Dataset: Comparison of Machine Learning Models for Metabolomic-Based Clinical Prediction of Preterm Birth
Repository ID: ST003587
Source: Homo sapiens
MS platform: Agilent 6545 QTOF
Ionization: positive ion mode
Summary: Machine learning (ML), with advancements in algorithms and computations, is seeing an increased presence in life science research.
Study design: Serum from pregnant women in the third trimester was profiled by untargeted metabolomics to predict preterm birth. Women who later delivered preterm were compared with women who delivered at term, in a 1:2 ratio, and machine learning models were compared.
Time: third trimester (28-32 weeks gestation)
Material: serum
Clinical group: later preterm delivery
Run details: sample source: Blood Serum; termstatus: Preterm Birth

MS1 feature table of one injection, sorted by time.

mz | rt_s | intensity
157.083 | 42 | 9.3e2
73.532 | 45 | 3.8e3
74.032 | 45 | 8.9e2
161.164 | 45 | 7.0e2
91.014 | 45 | 2.4e3
126.999 | 45 | 1.9e3
168.025 | 45 | 1.4e3
163.144 | 45 | 1.1e3
74.530 | 45 | 6.9e2
68.982 | 45 | 9.7e2
66.019 | 45 | 9.6e2
133.134 | 45 | 3.1e3
147.149 | 46 | 4.1e3
130.086 | 46 | 3.1e3
133.097 | 46 | 1.9e3
116.070 | 46 | 1.5e3
309.165 | 46 | 1.1e3
146.081 | 46 | 6.2e2
156.077 | 46 | 1.4e3
102.091 | 46 | 8.3e2
169.094 | 47 | 1.7e3
272.944 | 47 | 1.3e3
204.956 | 47 | 1.1e3
310.187 | 47 | 8.4e2
243.941 | 47 | 7.9e2
155.116 | 47 | 7.4e2
288.920 | 47 | 6.8e2
170.092 | 47 | 2.1e3
189.160 | 47 | 4.5e3
287.070 | 48 | 6.3e2
177.061 | 48 | 1.1e3
327.050 | 49 | 2.4e3
259.064 | 49 | 9.1e2
212.040 | 49 | 8.2e2
161.128 | 49 | 6.8e2
872.829 | 49 | 6.5e2
906.823 | 49 | 3.5e3
974.810 | 49 | 2.0e3
736.855 | 49 | 1.2e3
446.886 | 49 | 1.2e3
378.899 | 49 | 1.0e3
804.842 | 49 | 9.7e2
600.880 | 49 | 8.2e2
242.925 | 49 | 4.6e3
448.178 | 49 | 2.4e3
668.867 | 49 | 1.2e3
310.912 | 49 | 7.3e2
454.202 | 50 | 1.5e3
221.018 | 50 | 3.6e3
556.858 | 50 | 2.2e3
760.820 | 50 | 1.4e3
552.040 | 50 | 9.1e2
420.884 | 50 | 4.1e3
352.896 | 50 | 3.7e3
488.871 | 50 | 2.5e3
284.909 | 50 | 1.1e3
422.880 | 50 | 1.1e3
354.893 | 50 | 9.6e2
548.826 | 50 | 6.4e2
218.920 | 51 | 4.6e3
484.053 | 51 | 3.0e3
410.855 | 51 | 1.3e3
232.896 | 51 | 9.6e2
412.852 | 51 | 9.6e2
342.868 | 51 | 9.2e2
546.829 | 51 | 9.2e2
478.842 | 51 | 8.9e2
402.823 | 51 | 7.6e2
276.878 | 51 | 6.5e2
364.052 | 51 | 7.5e2
400.825 | 51 | 7.0e2
553.167 | 52 | 7.8e2
274.880 | 52 | 7.5e2
208.890 | 52 | 1.2e3
206.894 | 52 | 1.8e3
264.851 | 53 | 6.3e2
219.027 | 54 | 1.8e3
98.057 | 54 | 1.3e3
249.107 | 54 | 8.0e2
383.115 | 54 | 2.3e3
129.102 | 54 | 4.2e3
314.778 | 54 | 1.4e3
432.692 | 54 | 9.5e2
96.922 | 54 | 8.3e2
370.740 | 54 | 7.7e2
312.781 | 54 | 7.6e2
189.134 | 54 | 6.7e2
430.695 | 55 | 9.7e2
147.149 | 55 | 9.0e2
256.820 | 55 | 3.0e3
254.823 | 55 | 2.1e3
154.058 | 55 | 8.7e2
152.023 | 55 | 7.9e2
161.084 | 55 | 7.3e2
198.862 | 55 | 1.8e3
372.736 | 55 | 1.4e3
258.817 | 55 | 1.4e3
374.734 | 55 | 1.2e3
80.948 | 56 | 4.1e3
82.945 | 56 | 1.2e3
230.953 | 56 | 8.2e2
316.775 | 56 | 7.7e2
160.035 | 56 | 6.9e2
196.865 | 56 | 2.0e3
318.969 | 56 | 1.1e3
172.995 | 56 | 7.3e2
182.058 | 56 | 6.8e2
134.118 | 56 | 2.5e3
219.171 | 56 | 7.8e2
100.112 | 57 | 8.9e2
167.088 | 57 | 1.3e3
123.092 | 57 | 8.4e2
378.924 | 57 | 7.0e2
98.097 | 57 | 6.7e2
218.174 | 57 | 1.8e3
102.091 | 57 | 1.8e3
365.300 | 57 | 1.5e3
215.175 | 57 | 1.2e3
176.128 | 57 | 1.1e3
208.154 | 57 | 1.1e3
398.005 | 57 | 9.2e2
453.966 | 57 | 6.3e2
276.216 | 58 | 4.6e3
217.154 | 58 | 1.1e3
204.159 | 58 | 8.7e2
143.117 | 58 | 8.6e2
320.966 | 58 | 7.8e2
195.074 | 58 | 6.3e2
172.133 | 58 | 2.1e3
191.139 | 58 | 1.4e3
169.058 | 58 | 1.4e3
136.112 | 58 | 1.3e3
191.040 | 58 | 1.1e3
396.008 | 58 | 1.0e3
270.957 | 58 | 9.2e2
116.107 | 58 | 9.1e2
376.927 | 58 | 7.2e2
328.222 | 58 | 7.0e2
216.159 | 58 | 6.4e2
171.149 | 58 | 6.3e2
138.091 | 58 | 6.2e2
302.130 | 58 | 2.5e3
156.138 | 58 | 1.8e3
208.094 | 58 | 1.5e3
261.011 | 58 | 1.2e3
180.101 | 58 | 1.1e3
154.084 | 58 | 7.5e2
306.151 | 58 | 7.2e2
205.067 | 58 | 6.6e2
227.125 | 59 | 3.4e3
175.119 | 59 | 1.4e3
190.143 | 59 | 1.3e3
537.193 | 59 | 8.8e2
186.149 | 59 | 8.2e2
219.084 | 59 | 6.5e2
161.032 | 59 | 6.4e2
146.118 | 59 | 4.7e3
320.157 | 59 | 7.1e2
102.127 | 60 | 2.4e3
138.053 | 60 | 2.1e3
241.154 | 60 | 1.7e3
168.076 | 60 | 6.4e2
213.123 | 60 | 2.9e3
145.105 | 60 | 2.8e3
147.077 | 60 | 2.5e3
174.014 | 60 | 8.8e2
170.092 | 60 | 8.3e2
269.185 | 60 | 7.0e2
199.113 | 60 | 2.8e3
198.074 | 60 | 2.1e3
282.096 | 60 | 2.0e3
208.069 | 60 | 1.5e3
142.047 | 60 | 9.1e2
237.051 | 60 | 6.4e2
136.075 | 60 | 6.3e2
182.081 | 61 | 2.6e3
120.066 | 61 | 1.2e3
203.142 | 61 | 1.1e3
446.174 | 61 | 9.0e2
289.089 | 61 | 8.5e2
210.111 | 61 | 8.2e2
225.123 | 61 | 7.3e2
209.091 | 61 | 6.7e2
214.072 | 61 | 4.0e3
186.112 | 61 | 2.6e3
188.128 | 61 | 2.5e3
263.109 | 61 | 2.2e3
141.067 | 61 | 1.7e3
217.068 | 61 | 7.3e2
291.104 | 61 | 1.2e3
217.118 | 61 | 1.1e3
204.123 | 61 | 7.5e2
126.055 | 61 | 7.3e2
187.109 | 61 | 7.1e2
260.113 | 62 | 1.8e3
170.081 | 62 | 1.5e3
139.051 | 62 | 7.9e2
146.092 | 62 | 7.3e2
203.089 | 62 | 6.4e2
186.087 | 62 | 4.5e3
